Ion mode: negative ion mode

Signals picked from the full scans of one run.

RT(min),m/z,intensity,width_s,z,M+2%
0.91,135.032,8.6e1,3,-,-
0.91,738.938,5.0e1,4,-,-
0.92,606.078,9.5e1,6,-,-
0.92,126.908,8.9e1,5,-,-
0.92,535.044,5.2e1,12,-,-
0.93,197.922,2.3e2,4,-,-
0.93,232.890,2.2e2,8,-,-
0.93,267.076,1.1e2,3,-,-
0.93,641.000,8.6e1,4,-,-
0.93,1021.093,5.1e1,4,-,-
0.94,441.087,2.2e2,4,-,-
0.94,1297.223,1.5e2,3,1,-
0.94,649.187,7.9e1,3,-,-
0.95,439.080,3.1e3,3,-,-
0.95,404.105,1.5e3,3,1,-
0.95,341.107,1.2e3,2,-,-
0.95,436.043,1.1e3,2,-,-
0.95,781.208,1.0e3,3,-,-
0.95,601.139,7.0e2,2,1,-
0.95,377.089,6.6e2,3,1,36
0.95,1161.282,6.6e2,2,-,-
0.95,566.162,6.5e2,2,-,-
0.95,422.030,5.3e2,2,-,-
0.95,819.157,4.7e2,4,1,-
0.95,440.092,4.7e2,3,-,-
0.95,683.232,4.4e2,2,-,-
0.95,337.081,3.9e2,3,-,-
0.95,175.027,3.0e2,2,-,-
0.95,917.137,2.8e2,3,-,-
0.95,189.007,2.5e2,2,-,-
0.95,342.117,2.2e2,3,1,-
0.95,242.081,2.1e2,3,-,-
0.95,437.052,2.1e2,2,-,-
0.95,438.044,2.0e2,2,-,-
0.95,943.267,1.9e2,2,-,-
0.95,503.168,1.8e2,2,-,-
0.95,760.086,1.3e2,3,-,-
0.95,539.145,1.3e2,3,-,-
0.95,376.045,1.2e2,2,-,-
0.95,643.171,1.1e2,3,-,-
0.95,913.276,9.3e1,2,-,-
0.95,261.077,8.7e1,3,-,-
0.95,517.153,8.1e1,3,-,-
0.95,135.922,5.6e1,3,-,-
0.96,540.052,2.6e2,5,-,-
0.96,179.058,1.7e2,3,-,-
0.96,389.048,1.6e2,7,-,-
0.96,737.076,8.5e1,4,-,-
0.96,571.980,7.9e1,3,-,-
0.96,945.131,7.6e1,5,-,-
0.96,306.077,7.3e1,3,-,-
0.96,143.000,5.1e1,3,-,-
0.96,115.004,1.9e2,9,-,-
0.96,232.894,1.3e2,5,-,-
0.97,133.015,2.6e2,10,-,-
0.97,491.991,5.1e1,3,-,-
0.98,523.970,1.3e2,10,-,-
0.98,603.013,7.2e1,6,-,-
0.98,197.917,7.0e1,4,-,-
1.01,566.061,8.0e1,8,-,-
1.04,389.044,1.6e2,3,-,-
1.10,143.001,5.0e1,5,-,-
1.17,503.164,1.0e2,3,1,-
1.22,344.038,9.6e1,11,-,-
1.23,175.026,5.4e1,6,-,-
1.24,565.050,8.8e1,5,-,-
1.28,390.040,1.7e2,3,1,-
1.31,422.031,3.4e2,4,1,18
1.32,643.182,4.9e1,8,-,-
1.34,786.041,8.0e1,9,-,-
1.34,493.958,5.1e1,10,-,-
1.34,815.041,5.4e1,7,-,-
1.35,337.083,1.5e2,5,-,-
1.35,259.017,5.7e1,7,-,-
1.37,758.032,4.8e1,3,-,-
1.38,755.024,4.6e2,9,-,-
1.39,361.038,1.1e2,7,-,-
1.41,741.029,4.6e1,10,-,-
1.42,456.954,6.8e1,14,-,-
1.43,1024.157,1.3e2,11,1,-
1.43,457.967,6.6e1,8,-,-
1.45,666.088,1.5e2,5,-,-
1.45,718.035,8.6e1,10,-,-
1.45,179.048,4.7e1,4,-,-
1.47,306.078,6.4e2,8,-,-
1.47,703.073,1.5e2,9,-,-
1.47,665.117,9.8e1,6,-,-
1.47,361.030,9.5e1,7,-,-
1.47,705.062,5.7e1,6,-,-
1.48,272.091,2.1e2,6,-,-
1.48,254.083,1.4e2,6,-,-
1.48,667.088,1.2e2,7,1,-
1.48,128.037,6.5e1,7,-,-
1.48,457.974,6.3e1,5,-,-
1.48,210.092,6.2e1,8,-,-
1.48,1055.172,5.7e1,7,-,-
1.48,651.122,5.1e1,5,-,-
1.48,637.122,5.0e1,7,-,-
1.49,344.037,1.2e2,9,-,-
1.49,143.048,8.1e1,8,1,-
1.49,733.079,7.2e1,9,-,-
1.49,288.071,6.8e1,6,-,-
1.50,307.085,1.1e2,8,-,-
1.51,1054.172,1.0e2,10,-,-
1.51,786.031,7.0e1,7,-,-
1.51,718.046,6.2e1,6,-,-
1.54,815.046,6.6e1,8,-,-
1.55,540.056,2.7e2,6,-,-
1.59,756.033,1.1e2,4,-,-
1.61,361.036,1.0e2,8,-,-
1.62,456.952,8.4e1,10,-,-
1.64,436.046,5.6e2,7,1,-
1.65,756.028,1.6e2,12,-,-
1.65,758.029,5.3e1,7,-,-
1.67,755.026,5.5e2,11,-,-
1.67,266.895,4.6e1,6,-,-
1.68,757.025,1.7e2,11,-,-
1.68,526.959,1.3e2,6,-,-
1.68,362.033,6.6e1,13,-,-
1.69,360.025,1.1e3,12,-,-
1.69,769.985,2.0e2,7,-,-
1.69,259.016,1.5e2,8,-,-
1.69,741.034,1.0e2,8,1,-
1.69,787.035,9.9e1,22,-,-
1.69,274.994,9.6e1,9,-,-
1.69,739.049,8.9e1,9,1,-
1.69,690.024,6.8e1,9,-,-
1.69,1132.026,5.9e1,4,1,-
1.70,358.009,3.0e3,23,-,-
1.70,359.031,1.2e3,12,-,-
1.70,161.989,8.7e1,10,-,-
1.70,717.068,8.6e1,8,-,-
1.70,358.482,7.5e1,4,-,-
1.70,358.599,6.1e1,4,-,-
1.71,361.042,1.6e2,12,-,-
1.71,1160.053,8.9e1,7,-,-
1.71,747.078,7.0e1,8,1,-
1.71,1159.045,5.3e1,6,-,-
1.72,1130.038,8.2e1,7,-,-
1.72,772.007,6.9e1,7,-,-
1.72,362.040,6.4e1,3,-,-
1.72,468.005,5.9e1,5,-,-
1.72,1190.053,5.0e1,3,1,82
1.72,785.036,3.6e2,16,1,29
1.72,799.992,1.7e2,9,1,29
1.73,556.963,4.6e1,3,-,-
1.74,388.029,2.8e3,21,-,-
1.74,389.045,7.1e2,11,-,-
1.74,390.041,5.8e2,10,-,-
1.74,769.059,6.4e1,14,-,-
1.74,332.018,4.9e1,3,-,-
1.75,815.046,1.2e2,5,-,-
1.75,830.007,6.6e1,2,-,-
1.75,817.044,4.9e1,3,-,-
1.83,330.126,5.9e1,4,-,-
1.84,402.060,4.9e1,5,-,-
1.89,427.155,8.9e1,4,-,-
1.89,611.148,1.1e3,4,1,17
1.89,358.034,2.2e2,5,-,-
1.89,665.074,1.0e2,4,1,36
1.89,664.062,1.0e2,4,-,-
1.89,180.069,7.9e1,3,-,-
1.89,649.107,7.4e1,4,-,-
1.91,513.150,2.0e2,5,1,-
1.92,452.056,8.9e1,4,-,-
1.93,404.074,2.6e2,4,-,-
1.93,452.064,1.1e2,4,-,-
1.97,515.163,1.4e2,4,-,-
1.98,515.168,1.5e2,4,-,-
1.98,763.221,7.7e1,4,-,-
1.98,645.199,5.7e1,6,-,-
1.99,137.011,5.7e1,27,-,-
2.00,450.056,1.6e3,4,1,22
2.01,386.060,6.6e1,4,-,-
2.02,647.210,7.8e1,5,-,-
2.05,685.185,8.8e1,4,-,-
2.06,685.196,7.9e1,5,-,-
2.10,645.197,6.6e1,2,-,-
2.12,402.056,3.4e2,4,1,15
2.20,611.146,5.9e1,3,-,-
2.26,783.057,4.2e2,6,-,-
2.26,718.057,1.9e2,6,-,-
2.26,802.013,5.7e1,5,-,-
2.27,799.017,3.1e2,6,-,-
2.27,1176.077,2.0e2,4,-,-
2.27,785.050,1.2e2,7,-,-
2.27,371.104,5.0e1,3,-,-
2.27,372.001,4.3e3,4,-,-
2.27,374.028,3.3e3,4,1,-
2.27,1172.077,9.2e2,5,1,53
2.27,531.963,2.8e2,3,1,-
2.27,667.137,1.3e2,4,1,-
2.27,790.164,9.5e1,5,-,-
2.27,1544.123,9.0e1,3,1,85
2.27,895.984,8.7e1,5,-,-
2.27,376.052,8.6e1,4,-,-
2.27,842.079,5.8e1,3,-,-
2.27,1180.080,5.4e1,4,-,-
2.28,745.097,3.7e3,3,1,23
2.28,452.002,3.6e3,3,-,-
